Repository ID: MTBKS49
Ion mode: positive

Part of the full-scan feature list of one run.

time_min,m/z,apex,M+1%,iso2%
1.52,692.004,7.6e1,-,-
1.52,603.036,6.1e1,-,-
1.52,489.994,4.9e1,-,-
1.52,133.061,4.8e1,-,-
1.52,589.976,4.5e1,-,-
1.53,875.111,1.6e2,36,37
1.53,570.112,8.1e1,-,-
1.53,466.975,7.4e1,-,-
1.53,611.058,3.9e1,-,-
1.54,467.973,1.3e2,22,-
1.54,1368.091,8.4e1,65,93
1.54,913.073,5.7e1,-,-
1.54,585.121,5.2e1,-,-
1.54,592.488,4.0e1,-,-
1.54,917.037,3.9e1,-,-
1.55,325.079,1.8e2,-,-
1.55,128.054,1.7e2,-,-
1.55,1426.016,1.5e2,47,-
1.55,691.012,1.3e2,-,-
1.55,465.977,1.1e2,-,-
1.55,937.028,9.6e1,-,-
1.55,447.006,9.6e1,-,-
1.55,924.036,8.7e1,78,66
1.55,855.070,8.6e1,-,-
1.55,768.978,8.0e1,-,-
1.55,1056.922,7.7e1,96,-
1.55,923.033,7.1e1,-,-
1.55,478.014,6.6e1,-,-
1.55,1060.916,6.6e1,-,-
1.55,1290.133,6.0e1,-,-
1.55,449.001,6.0e1,-,-
1.55,715.196,5.9e1,-,-
1.55,1288.127,5.7e1,-,-
1.55,1422.005,4.9e1,-,-
1.55,849.066,4.8e1,-,-
1.55,921.032,4.6e1,-,-
1.55,1372.102,4.6e1,-,-
1.55,693.014,4.5e1,-,-
1.55,517.105,4.3e1,-,-
1.56,1424.015,1.1e2,62,-
1.56,276.004,1.0e2,-,-
1.56,656.032,8.8e1,-,-
1.56,1054.942,7.7e1,-,-
1.56,1425.005,6.5e1,-,-
1.56,636.028,6.1e1,-,-
1.56,101.043,6.0e1,-,-
1.56,114.040,5.9e1,-,-
1.56,1365.084,5.7e1,77,-
1.56,453.023,5.6e1,-,-
1.56,498.970,5.2e1,-,-
1.56,117.037,4.9e1,-,-
1.56,922.038,4.8e1,-,-
1.56,921.045,4.6e1,-,-
1.56,129.062,4.5e1,-,-
1.56,848.071,4.4e1,-,-
1.56,1429.027,4.3e1,113,56
1.56,1052.917,4.3e1,71,-
1.56,1422.024,4.1e1,-,-
1.56,465.974,1.1e2,-,-
1.56,460.030,9.7e1,-,-
1.56,380.088,7.3e1,-,-
1.56,478.008,6.1e1,-,-
1.56,1055.906,6.1e1,-,-
1.56,323.928,4.6e1,-,-
1.56,591.976,4.5e1,-,-
1.56,673.516,4.5e1,-,-
1.56,571.106,4.3e1,-,-
1.57,706.023,1.0e2,-,-
1.57,1058.922,8.7e1,61,-
1.57,959.999,7.5e1,-,-
1.57,1055.922,7.2e1,-,-
1.57,1428.001,6.9e1,-,-
1.57,708.019,6.8e1,-,-
1.57,711.997,4.5e1,-,-
1.58,532.980,9.8e1,34,-
1.58,253.965,8.8e1,-,-
1.58,463.984,7.9e1,-,-
1.58,469.974,6.6e1,-,-
1.58,658.027,5.4e1,-,-
1.58,407.014,5.4e1,-,-
1.58,674.028,4.8e1,-,-
1.58,331.925,4.6e1,-,-
1.58,709.998,4.5e1,-,-
1.58,454.011,4.3e1,-,-
1.58,418.014,4.2e1,-,-
1.59,637.036,7.8e1,57,-
1.59,145.050,7.0e1,-,-
1.59,730.056,5.6e1,-,-
1.59,746.941,5.0e1,-,-
1.59,490.972,4.1e1,-,-
1.60,639.038,1.9e2,26,56
1.60,496.976,1.9e2,-,-
1.60,251.968,1.4e2,-,-
1.60,292.994,1.0e2,-,-
1.60,718.040,8.9e1,-,-
1.60,700.028,8.2e1,23,-
1.60,972.988,7.9e1,-,-
1.60,361.956,6.4e1,-,-
1.60,394.007,6.3e1,-,-
1.60,730.049,5.6e1,-,-
